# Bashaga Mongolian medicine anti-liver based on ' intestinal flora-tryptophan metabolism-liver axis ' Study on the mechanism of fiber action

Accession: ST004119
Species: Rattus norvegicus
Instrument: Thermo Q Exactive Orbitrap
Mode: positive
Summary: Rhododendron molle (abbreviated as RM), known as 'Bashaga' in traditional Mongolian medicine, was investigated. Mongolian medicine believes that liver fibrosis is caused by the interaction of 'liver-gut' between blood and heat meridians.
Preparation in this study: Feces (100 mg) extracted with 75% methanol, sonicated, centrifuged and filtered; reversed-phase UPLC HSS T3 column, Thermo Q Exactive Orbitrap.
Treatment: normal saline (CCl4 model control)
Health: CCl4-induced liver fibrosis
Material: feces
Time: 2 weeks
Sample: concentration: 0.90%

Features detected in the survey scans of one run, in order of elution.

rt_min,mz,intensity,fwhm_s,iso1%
6.26,231.1747,2.3e5,13,-
6.26,181.0650,1.7e5,15,-
6.26,529.3177,1.2e5,54,-
6.29,177.1640,1.1e6,11,-
6.29,413.3418,7.1e5,11,27
6.29,422.2661,5.9e5,9,-
6.29,105.0340,5.3e5,9,-
6.29,233.1538,4.6e5,9,-
6.29,247.1696,4.0e5,9,-
6.29,377.3203,3.1e5,9,-
6.29,395.3312,2.8e5,13,-
6.29,173.1328,2.4e5,13,-
6.29,219.1381,1.9e5,22,-
6.29,477.3217,1.5e5,13,-
6.29,471.3115,1.5e5,44,-
6.33,385.3427,1.8e6,9,-
6.33,452.2775,1.6e6,13,25
6.33,462.2593,1.1e6,11,25
6.33,295.2270,9.5e5,35,16
6.33,300.2898,8.3e5,9,-
6.33,367.2461,7.9e5,15,18
6.33,612.3227,7.9e5,17,23
6.33,473.3265,7.8e5,11,-
6.33,311.6984,7.7e5,11,-
6.33,327.2532,7.4e5,11,-
6.33,494.3247,6.9e5,11,-
6.33,468.2594,5.6e5,9,-
6.33,249.1851,5.4e5,11,-
6.33,631.3591,4.9e5,17,47
6.33,401.3416,4.5e5,11,-
6.33,201.9759,4.5e5,46,-
6.33,200.2473,4.5e5,33,-
6.33,189.1640,3.8e5,15,-
6.33,463.3422,3.6e5,15,-
6.33,320.6849,3.4e5,9,36
6.33,586.3593,3.2e5,13,-
6.33,617.2780,2.8e5,15,-
6.33,862.5004,2.4e5,20,-
6.33,441.3716,2.2e5,15,-
6.33,719.4478,2.2e5,15,-
6.33,545.3231,1.8e5,22,-
6.33,130.1643,1.7e5,28,-
6.33,201.2350,1.7e5,17,-
6.33,495.3088,1.6e5,33,-
6.33,485.3252,1.5e5,43,-
6.33,433.2952,1.5e5,9,-
6.33,780.3697,1.4e5,15,-
6.33,558.3844,1.4e5,22,-
6.33,716.3696,1.4e5,13,-
6.33,396.3347,1.2e5,11,-
6.36,358.3317,4.7e5,9,-
6.36,514.3175,3.5e5,9,-
6.36,356.3526,2.7e5,13,-
6.36,228.2325,1.2e5,93,-
6.40,328.3212,6.7e5,11,-
6.44,112.5201,3.9e5,13,-
6.44,268.1153,3.4e5,19,-
6.44,186.9565,1.7e5,61,-
6.47,462.2594,1.2e6,9,-
6.47,422.2665,9.7e5,9,22
6.47,445.3682,8.6e5,9,-
6.47,251.1280,7.8e5,9,-
6.47,397.2565,7.0e5,9,-
6.47,325.2376,3.5e5,15,-
6.47,879.5462,3.4e5,11,-
6.47,337.2738,3.1e5,15,-
6.47,160.9838,1.4e5,50,-
6.47,437.3053,1.2e5,13,-
6.51,409.3468,1.8e6,9,32
6.51,326.3783,1.6e6,9,23
6.51,265.1800,2.0e5,26,-
6.51,674.4681,1.5e5,13,-
6.54,260.0743,1.7e6,7,-
6.54,353.2689,1.4e6,13,23
6.54,393.2615,7.0e5,11,-
6.54,455.3158,5.0e5,13,-
6.54,277.1801,4.1e5,13,-
6.54,261.2215,2.3e5,22,-
6.58,421.3467,1.6e6,9,36
6.58,309.2062,1.0e6,7,-
6.58,437.1939,1.0e6,15,-
6.58,482.3244,9.4e5,7,-
6.58,400.3425,8.2e5,11,-
6.58,300.3263,5.6e5,9,-
6.58,337.2372,4.0e5,7,-
6.58,427.2079,3.5e5,11,-
6.58,381.3152,2.2e5,13,-
6.58,769.5076,1.7e5,9,-
6.58,130.1541,1.6e5,13,-
6.58,200.2502,1.6e5,35,-
6.58,515.2976,1.4e5,11,-
6.58,142.9869,1.3e5,39,-
6.58,333.2050,1.3e5,15,-
6.62,544.3402,1.9e6,9,33
6.62,110.5222,1.4e6,43,-
6.62,591.3350,4.0e5,13,-
6.62,331.2066,2.8e5,26,-
6.62,110.5190,2.5e5,22,-
6.62,656.3484,2.3e5,9,-
6.62,130.5219,1.5e5,26,-
6.65,459.3471,1.0e6,11,37
6.65,170.0966,6.3e5,9,-
6.65,688.4480,5.5e5,15,60
6.65,517.3512,2.4e5,22,-
6.65,487.3413,1.4e5,80,-
6.69,257.1537,1.8e6,9,-
6.69,189.1639,1.8e6,9,-
6.69,316.3210,1.7e6,9,19
6.69,275.2007,1.7e6,9,-
6.69,247.1694,1.7e6,9,-
6.69,175.1483,1.5e6,9,15
6.69,411.3582,1.5e6,9,27
6.69,221.1538,1.4e6,9,-
6.69,201.1639,1.3e6,9,-
6.69,203.1796,1.2e6,9,-
6.69,161.1326,1.2e6,9,-
6.69,135.1170,1.2e6,9,-
6.69,261.1850,1.1e6,11,-
6.69,147.1170,1.1e6,9,-
6.69,149.1327,1.0e6,9,-
6.69,177.1639,1.0e6,11,-
6.69,133.1014,9.7e5,9,-
6.69,529.2721,9.3e5,9,-
6.69,207.1382,8.9e5,9,-
6.69,492.2415,8.5e5,6,-
6.69,248.1485,8.5e5,11,-
6.69,263.2007,7.9e5,9,-
6.69,181.1224,7.4e5,11,-
6.69,395.3311,7.2e5,11,31
6.69,301.2162,6.6e5,11,-
6.69,249.1851,6.4e5,9,-
6.69,163.1483,6.1e5,9,-
6.69,119.0859,6.1e5,9,-
6.69,502.2929,6.0e5,9,-
6.69,145.1014,5.7e5,11,-
6.69,159.1170,5.7e5,13,-
6.69,121.1015,5.5e5,9,-
6.69,173.1327,5.4e5,11,-
6.69,398.2414,5.2e5,15,-
6.69,291.1956,5.1e5,11,-
6.69,415.3206,4.8e5,28,-
6.69,131.0858,4.6e5,13,-
6.69,167.1068,4.6e5,9,-
6.69,200.2273,4.5e5,17,-
6.69,528.2646,4.5e5,9,-
6.69,177.1276,4.3e5,13,-
6.69,241.1950,4.3e5,6,-
6.69,514.3180,4.2e5,9,-
6.69,529.2496,4.2e5,9,-
6.69,187.1484,4.2e5,13,-
6.69,223.1694,3.9e5,11,-
6.69,665.4599,3.7e5,11,-
6.69,330.3364,3.7e5,9,-
6.69,229.1589,3.5e5,9,-
6.69,217.1953,3.5e5,13,-
6.69,233.1537,3.4e5,9,-
6.69,193.1225,3.4e5,13,-
6.69,105.0703,3.3e5,9,-
6.69,405.3151,3.3e5,15,-
6.69,287.2004,3.2e5,6,-
6.69,189.1276,3.1e5,11,-
6.69,163.1119,2.9e5,15,-
6.69,107.0860,2.8e5,17,-
6.69,237.1850,2.8e5,17,-
6.69,219.1381,2.8e5,13,-
6.69,273.1848,2.6e5,9,-
6.69,397.3467,2.4e5,17,-
6.69,469.3313,2.3e5,22,-
6.69,515.3351,2.2e5,13,-
6.69,445.2777,1.7e5,26,-
6.69,130.1643,1.5e5,30,-
6.69,519.3302,1.4e5,22,-
6.69,185.1327,1.3e5,11,-
6.69,447.3472,1.2e5,19,-
6.72,192.0656,1.8e6,11,-
6.72,564.3323,9.0e5,13,51
6.72,174.0551,4.6e5,11,-
6.72,546.3221,3.8e5,11,-
6.72,302.1857,2.2e5,35,-
6.72,497.3239,1.9e5,24,-
6.76,413.2666,1.8e6,11,-
6.76,351.2531,1.6e6,17,24
6.76,542.3211,1.5e6,9,-
6.76,670.3641,9.5e5,13,47
6.76,599.3689,9.2e5,9,-
6.76,371.2407,7.1e5,9,-
6.76,832.4531,6.1e5,15,38
6.76,331.2479,5.3e5,9,-
6.76,568.3402,4.4e5,6,-
6.76,675.3202,4.3e5,13,-
6.76,323.1280,4.1e5,13,-
6.76,573.3173,3.3e5,19,-
6.76,471.3470,3.2e5,11,-
6.76,603.3644,2.9e5,19,-
6.76,495.2926,2.6e5,17,-
6.76,837.4087,2.5e5,17,-
6.76,758.4529,2.4e5,19,-
6.76,384.2380,1.3e5,30,-
6.76,199.1483,1.2e5,41,-
6.80,277.2164,9.2e5,24,-
6.80,299.2583,4.9e5,13,-
6.80,391.3361,4.5e5,6,-
6.80,233.1901,3.6e5,13,-
6.80,132.0354,2.5e5,82,-
6.80,137.0963,1.6e5,15,-
6.80,237.1487,1.3e5,32,-
6.83,263.1643,1.9e6,9,-
6.83,426.3578,7.0e5,13,-
6.83,207.1746,3.0e5,11,-
6.83,217.1589,1.8e5,32,-
6.87,419.3308,1.9e6,9,28
6.87,293.2111,1.1e6,13,17
6.87,498.3278,8.9e5,11,-
6.87,441.3729,8.7e5,9,38
6.87,423.3624,4.6e5,17,-
6.87,374.3265,4.2e5,9,-
6.87,284.3312,4.1e5,22,-
6.87,397.3102,4.1e5,15,-
6.87,203.1432,3.8e5,11,-
6.87,317.6985,2.6e5,7,-
6.87,379.2996,2.2e5,13,-
6.87,289.2164,2.1e5,22,-
6.87,374.2251,1.5e5,22,-
6.90,391.2456,7.6e5,19,20
6.90,342.3367,6.4e5,11,-
6.90,526.3017,2.1e5,9,-
6.94,394.2778,1.5e6,9,23
6.94,281.2477,1.2e6,9,-
6.94,263.2371,7.7e5,9,-
6.94,359.1854,6.5e5,11,25
6.94,353.2668,5.3e5,9,-
6.94,417.2964,4.6e5,13,-
6.94,197.0964,2.5e5,9,-
6.94,209.0963,2.4e5,9,-
6.94,195.0808,2.2e5,20,-
6.94,331.2845,2.1e5,13,-
6.98,369.2426,2.0e6,6,29
6.98,439.3210,1.1e6,9,38
6.98,689.4006,4.3e5,15,43
6.98,443.3162,4.3e5,9,34
6.98,411.3262,4.0e5,9,28
6.98,455.3166,3.7e5,13,34
6.98,407.3303,2.9e5,15,-
6.98,393.3152,2.7e5,9,-
6.98,125.0906,1.8e5,13,-
6.98,130.1540,1.5e5,15,-
6.98,174.9570,1.2e5,13,-
7.01,417.3366,5.1e5,11,-
7.01,415.2112,4.0e5,9,-
7.01,200.2013,3.7e5,15,-
7.01,426.3438,3.1e5,9,-
7.01,437.1937,2.8e5,13,-
7.01,360.7293,1.7e5,20,-
7.01,367.2996,1.7e5,13,-
7.05,496.3401,1.0e6,9,-
7.05,358.3681,9.2e5,9,-
7.05,462.2981,8.2e5,9,-
7.05,459.3481,4.6e5,13,-
7.05,112.5200,4.3e5,24,-
7.05,480.3680,1.6e5,9,-
7.05,331.7084,1.3e5,28,-
7.09,466.3351,7.8e5,9,-
7.09,507.2313,2.9e5,9,-
7.09,495.3083,1.5e5,11,-
7.12,207.1746,2.0e6,9,-
7.12,318.7062,1.9e6,7,39
7.12,263.2007,1.8e6,7,-
7.12,149.1327,1.7e6,9,-
7.12,189.1640,1.6e6,9,-
7.12,331.2631,1.5e6,7,-
7.12,201.1639,1.5e6,9,15
7.12,427.3574,1.4e6,11,31
7.12,403.3361,1.3e6,7,-
7.12,203.1797,1.3e6,9,-
7.12,501.3035,1.3e6,7,-
7.12,245.1901,1.2e6,9,-
7.12,195.1746,1.2e6,7,-
7.12,233.1901,1.1e6,9,-
7.12,135.1170,1.1e6,9,-
7.12,215.1796,9.4e5,9,-
7.12,249.1851,9.3e5,13,-
7.12,488.3172,8.8e5,7,35
7.12,175.1483,8.0e5,9,-
7.12,193.1590,7.9e5,9,-
7.12,161.1326,7.5e5,11,-
7.12,291.2320,7.3e5,9,-
7.12,177.1640,7.2e5,11,-
7.12,205.1589,7.1e5,11,-
7.12,411.3625,6.6e5,11,-
7.12,221.1901,6.4e5,7,-
7.12,485.2497,6.0e5,9,23
7.12,217.1954,6.0e5,13,-
7.12,133.1014,5.9e5,11,-
7.12,145.1014,5.8e5,11,-
7.12,485.3240,5.7e5,11,-
7.12,147.1170,5.7e5,11,-
7.12,281.2113,5.6e5,9,-
7.12,231.1746,5.5e5,13,-
7.12,287.2007,5.1e5,9,-
7.12,326.3779,5.0e5,11,-
7.12,159.1170,4.9e5,11,-
7.12,497.3606,4.7e5,7,-
7.12,237.1850,4.7e5,11,-
7.12,187.1483,4.6e5,11,-
7.12,163.1483,4.5e5,9,-
7.12,173.1327,4.4e5,9,-
7.12,250.1931,4.1e5,9,-
7.12,119.0859,4.0e5,11,-
7.12,121.1016,3.9e5,11,-
7.12,273.2213,3.8e5,13,-
7.12,503.3711,3.6e5,11,-
7.12,111.0809,3.6e5,7,-
7.12,363.3045,3.5e5,9,-
7.12,289.2164,3.4e5,13,-
7.12,317.2477,3.2e5,9,-
7.12,191.1795,2.8e5,11,-
7.12,191.1433,2.8e5,11,-
7.12,151.1119,2.7e5,13,-
7.12,213.1638,2.7e5,30,-
7.12,325.2375,2.5e5,9,-
7.12,251.2008,2.5e5,9,-
7.12,303.2319,2.5e5,9,-
7.12,547.3613,2.5e5,11,-
7.12,513.3552,2.4e5,11,-
7.12,471.3099,2.4e5,13,-
7.12,259.2057,2.3e5,15,-
7.12,271.2057,2.1e5,11,-
7.12,437.3055,2.0e5,28,-
7.12,515.3708,1.7e5,15,-
7.12,285.2214,1.6e5,7,-
7.12,475.3418,1.4e5,24,-
7.16,351.2532,2.0e6,11,26
7.16,255.2319,1.4e6,9,-
7.16,237.2214,1.2e6,9,-
7.16,275.1230,9.6e5,9,-
7.16,326.6925,7.2e5,9,-
7.16,480.3843,5.6e5,9,-
7.16,313.2376,4.2e5,9,-
7.16,109.1017,3.8e5,15,-
7.16,165.0912,3.6e5,9,-
7.16,475.3790,3.4e5,11,-
7.16,267.1370,3.3e5,7,-
7.16,107.0861,3.2e5,11,-
7.16,139.1119,2.8e5,15,-
7.16,497.3239,2.7e5,11,-
7.16,890.4954,2.6e5,17,48
7.16,510.2129,2.3e5,7,-
7.16,311.2216,2.0e5,15,-
7.16,201.2352,2.0e5,26,-
7.16,487.3041,1.5e5,7,-
7.16,331.2478,1.3e5,11,-
7.16,649.3760,1.3e5,13,-
7.19,683.5065,1.3e6,11,-
7.19,277.2164,1.3e6,11,20
7.19,644.4217,1.2e6,15,38
7.19,347.2217,5.4e5,13,-
7.19,333.2040,5.3e5,9,-
7.19,197.1539,3.3e5,11,-
7.19,746.4894,2.5e5,15,-
7.19,294.2148,1.5e5,9,-
7.19,477.3200,1.3e5,17,-
7.19,203.1431,1.3e5,11,-
7.19,527.8498,1.2e5,13,-
7.19,125.0964,1.2e5,48,-
7.23,355.2633,6.2e5,13,-
7.23,407.2946,3.9e5,9,-
7.23,183.1746,3.8e5,9,-
7.23,425.3051,2.9e5,28,-
7.23,601.3120,1.7e5,15,-
7.27,300.2536,2.4e5,7,-
7.27,339.2685,2.3e5,28,-
7.27,309.2060,1.8e5,11,-
7.30,518.3223,1.8e6,7,24
7.30,658.4008,1.7e6,11,31
7.30,296.1462,6.1e5,11,-
7.30,728.4062,5.3e5,24,-
7.30,339.2896,3.5e5,11,-
7.30,385.3466,3.1e5,15,-
7.30,663.3558,2.3e5,11,-
7.30,291.1954,2.0e5,11,-
7.30,661.4050,1.9e5,39,-
7.30,184.0735,1.5e5,13,-
7.30,423.2895,1.2e5,17,-
7.34,310.2377,2.1e5,22,-
7.38,349.2351,1.2e6,11,20
7.38,309.2425,9.9e5,11,20
7.38,426.3450,5.5e5,15,-
7.38,344.2798,5.3e5,9,-
7.38,407.3310,4.5e5,11,-
7.38,483.3453,4.3e5,13,29
7.38,200.2276,4.3e5,61,-
7.38,473.3265,3.7e5,11,-
7.38,461.3263,1.4e5,74,-
7.41,297.2426,2.0e6,11,19
7.41,465.1653,1.2e6,9,24
7.41,423.3259,6.6e5,13,-
7.41,488.2412,5.5e5,7,-
7.41,460.2098,5.3e5,9,-
7.41,374.3264,2.7e5,9,-
7.41,461.3629,2.0e5,9,-
